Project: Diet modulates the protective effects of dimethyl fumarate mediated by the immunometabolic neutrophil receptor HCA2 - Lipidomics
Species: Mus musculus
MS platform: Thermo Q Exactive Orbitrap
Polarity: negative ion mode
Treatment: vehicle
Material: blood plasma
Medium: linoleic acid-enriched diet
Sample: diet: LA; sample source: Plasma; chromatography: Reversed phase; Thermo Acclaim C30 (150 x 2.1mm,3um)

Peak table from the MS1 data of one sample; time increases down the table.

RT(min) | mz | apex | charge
4.40 | 971.101 | 3.9e4 | -
4.40 | 750.500 | 3.7e4 | -
4.40 | 600.290 | 3.4e4 | -
4.44 | 313.078 | 5.5e4 | -
4.44 | 1494.780 | 4.8e4 | -
4.44 | 781.189 | 4.2e4 | -
4.44 | 524.335 | 4.2e4 | -
4.44 | 727.134 | 3.6e4 | -
4.44 | 754.154 | 3.4e4 | -
4.46 | 466.331 | 2.9e5 | 1
4.46 | 494.326 | 1.1e5 | -
4.46 | 681.484 | 7.9e4 | 1
4.46 | 621.462 | 6.7e4 | 1
4.46 | 281.285 | 5.1e4 | -
4.46 | 349.273 | 5.0e4 | -
4.46 | 444.316 | 4.2e4 | -
4.46 | 523.343 | 3.3e4 | -
4.49 | 722.464 | 1.4e5 | 1
4.49 | 662.440 | 4.4e4 | 1
4.52 | 776.515 | 2.3e5 | 1
4.52 | 1283.643 | 9.3e4 | 1
4.52 | 1348.723 | 6.6e4 | 1
4.52 | 794.528 | 5.0e4 | 1
4.52 | 840.534 | 3.7e4 | -
4.54 | 1288.703 | 5.8e4 | 1
4.54 | 830.452 | 4.7e4 | -
4.54 | 1300.703 | 3.7e4 | -
4.57 | 501.314 | 9.5e5 | 1
4.57 | 694.476 | 6.0e5 | 1
4.57 | 684.447 | 2.5e5 | 1
4.57 | 762.463 | 1.3e5 | 1
4.57 | 738.502 | 1.1e5 | 1
4.57 | 1478.786 | 1.1e5 | 1
4.57 | 711.466 | 9.0e4 | 1
4.57 | 619.446 | 6.0e4 | 1
4.57 | 670.448 | 4.9e4 | 1
4.59 | 679.468 | 7.4e4 | -
4.59 | 569.302 | 6.5e4 | 1
4.59 | 452.279 | 4.3e4 | -
4.61 | 423.327 | 1.3e5 | 1
4.64 | 1332.728 | 3.6e5 | 1
4.64 | 1205.668 | 7.9e4 | -
4.64 | 564.936 | 5.5e4 | -
4.64 | 632.924 | 4.1e4 | -
4.64 | 496.949 | 3.5e4 | -
4.67 | 655.422 | 5.4e5 | 1
4.67 | 463.289 | 5.2e5 | 1
4.67 | 1165.685 | 3.0e5 | 1
4.67 | 531.276 | 8.3e4 | -
4.67 | 340.211 | 7.9e4 | -
4.67 | 445.330 | 6.7e4 | -
4.67 | 609.378 | 6.4e4 | -
4.67 | 478.293 | 6.3e4 | -
4.67 | 503.321 | 5.8e4 | -
4.67 | 435.348 | 5.5e4 | -
4.67 | 976.288 | 5.1e4 | -
4.67 | 802.531 | 4.7e4 | -
4.67 | 942.654 | 4.2e4 | -
4.67 | 724.874 | 4.2e4 | -
4.69 | 413.364 | 5.6e5 | 1
4.69 | 632.475 | 4.8e5 | 1
4.69 | 678.481 | 4.7e5 | 1
4.69 | 588.898 | 3.5e5 | 1
4.69 | 520.910 | 3.3e5 | 1
4.69 | 323.220 | 1.9e5 | -
4.69 | 656.886 | 1.7e5 | -
4.69 | 967.572 | 1.6e5 | 1
4.69 | 475.328 | 1.5e5 | -
4.69 | 602.914 | 1.3e5 | -
4.69 | 452.923 | 1.3e5 | -
4.69 | 255.233 | 1.3e5 | -
4.69 | 534.926 | 1.3e5 | -
4.69 | 683.932 | 1.0e5 | -
4.69 | 994.592 | 1.0e5 | 1
4.69 | 378.153 | 9.7e4 | -
4.69 | 670.902 | 9.3e4 | -
4.69 | 799.134 | 9.2e4 | -
4.69 | 801.457 | 7.6e4 | 1
4.69 | 819.908 | 7.4e4 | -
4.69 | 977.604 | 7.0e4 | -
4.69 | 1129.650 | 6.5e4 | -
4.69 | 536.884 | 5.6e4 | -
4.69 | 604.872 | 5.3e4 | -
4.69 | 510.882 | 4.8e4 | -
4.69 | 466.938 | 4.8e4 | -
4.69 | 578.869 | 4.5e4 | -
4.69 | 473.283 | 4.5e4 | -
4.69 | 457.083 | 4.3e4 | -
4.69 | 514.893 | 3.7e4 | -
4.69 | 706.475 | 3.6e4 | -
4.69 | 629.961 | 3.6e4 | -
4.69 | 582.882 | 3.6e4 | -
4.69 | 429.151 | 3.5e4 | -
4.69 | 470.331 | 3.4e4 | -
4.69 | 646.857 | 3.3e4 | -
4.74 | 355.158 | 6.7e5 | 1
4.74 | 1249.691 | 4.4e5 | 1
4.74 | 931.595 | 1.8e5 | 1
4.74 | 423.348 | 1.4e5 | 1
4.74 | 1317.678 | 1.4e5 | 1
4.74 | 871.574 | 1.2e5 | 1
4.74 | 477.305 | 1.2e5 | -
4.74 | 751.921 | 1.1e5 | -
4.74 | 1385.666 | 8.4e4 | -
4.74 | 687.338 | 5.1e4 | -
4.74 | 409.311 | 5.1e4 | -
4.74 | 601.412 | 4.8e4 | -
4.74 | 316.947 | 4.6e4 | -
4.74 | 505.335 | 4.0e4 | -
4.74 | 609.474 | 3.8e4 | -
4.74 | 469.330 | 3.7e4 | -
4.74 | 747.528 | 3.4e4 | -
4.77 | 281.248 | 9.0e5 | 1
4.77 | 381.174 | 6.8e5 | 1
4.77 | 441.088 | 5.9e5 | 1
4.77 | 315.041 | 4.4e5 | 1
4.77 | 293.176 | 4.3e5 | 1
4.77 | 361.163 | 3.2e5 | 1
4.77 | 515.330 | 2.4e5 | 1
4.77 | 459.327 | 1.9e5 | 1
4.77 | 1203.688 | 1.7e5 | 1
4.77 | 547.957 | 1.6e5 | -
4.77 | 718.448 | 1.5e5 | 1
4.77 | 1330.713 | 1.4e5 | 1
4.77 | 776.476 | 1.3e5 | -
4.77 | 440.080 | 1.3e5 | -
4.77 | 692.432 | 1.2e5 | -
4.77 | 665.356 | 1.2e5 | 1
4.77 | 311.169 | 1.1e5 | -
4.77 | 615.945 | 1.1e5 | -
4.77 | 411.206 | 8.6e4 | -
4.77 | 825.149 | 7.8e4 | -
4.77 | 329.030 | 5.8e4 | -
4.77 | 760.519 | 5.7e4 | -
4.77 | 1267.644 | 5.6e4 | -
4.77 | 663.427 | 5.5e4 | -
4.77 | 311.202 | 4.9e4 | -
4.77 | 589.945 | 4.5e4 | -
4.77 | 414.338 | 4.0e4 | -
4.77 | 353.200 | 3.8e4 | -
4.77 | 947.589 | 3.8e4 | -
4.80 | 708.488 | 1.2e6 | 1
4.80 | 664.381 | 3.7e5 | 1
4.80 | 349.236 | 3.6e5 | -
4.80 | 622.408 | 3.4e5 | 1
4.80 | 562.388 | 3.4e5 | 1
4.80 | 732.369 | 2.9e5 | 1
4.80 | 800.356 | 2.6e5 | 1
4.80 | 868.344 | 2.0e5 | 1
4.80 | 936.331 | 1.5e5 | 1
4.80 | 311.295 | 1.5e5 | 1
4.80 | 366.226 | 1.3e5 | -
4.80 | 1004.318 | 1.2e5 | -
4.80 | 1265.630 | 1.2e5 | -
4.80 | 867.435 | 1.2e5 | -
4.80 | 680.456 | 1.0e5 | -
4.80 | 935.422 | 9.5e4 | 1
4.80 | 1003.410 | 6.9e4 | -
4.80 | 351.012 | 5.5e4 | -
4.80 | 471.345 | 4.8e4 | -
4.80 | 473.363 | 4.3e4 | -
4.80 | 631.407 | 3.3e4 | -
4.84 | 734.423 | 5.7e5 | 1
4.84 | 802.411 | 4.7e5 | 1
4.84 | 870.398 | 3.9e5 | 1
4.84 | 938.386 | 2.6e5 | 1
4.84 | 1006.373 | 2.0e5 | 1
4.84 | 1074.361 | 1.9e5 | 1
4.84 | 731.460 | 1.9e5 | 1
4.84 | 799.447 | 1.4e5 | -
4.84 | 1169.393 | 1.0e5 | -
4.84 | 929.580 | 9.2e4 | 1
4.84 | 710.461 | 9.2e4 | -
4.84 | 1142.348 | 8.3e4 | -
4.84 | 860.369 | 7.4e4 | -
4.84 | 449.364 | 6.4e4 | 1
4.84 | 1101.406 | 6.1e4 | -
4.84 | 928.357 | 6.0e4 | -
4.84 | 1072.307 | 5.9e4 | -
4.84 | 690.397 | 5.8e4 | -
4.84 | 656.405 | 5.6e4 | -
4.84 | 792.382 | 5.4e4 | -
4.88 | 689.487 | 6.7e5 | 1
4.88 | 629.466 | 5.2e5 | -
4.88 | 1210.335 | 5.8e4 | -
5.00 | 1578.868 | 7.8e5 | -
5.00 | 1645.852 | 4.7e5 | -
5.00 | 900.276 | 2.5e5 | -
5.00 | 300.004 | 1.9e5 | -
5.00 | 341.999 | 1.4e5 | -
5.04 | 1509.877 | 9.4e5 | 1
5.04 | 1157.560 | 8.6e5 | 1
5.04 | 523.262 | 7.0e5 | 1
5.04 | 491.319 | 4.7e5 | -
5.04 | 425.363 | 4.5e5 | 1
5.04 | 832.289 | 4.5e5 | -
5.04 | 1320.581 | 3.1e5 | -
5.04 | 1293.535 | 3.1e5 | -
5.04 | 293.175 | 2.5e5 | -
5.04 | 1011.557 | 2.5e5 | -
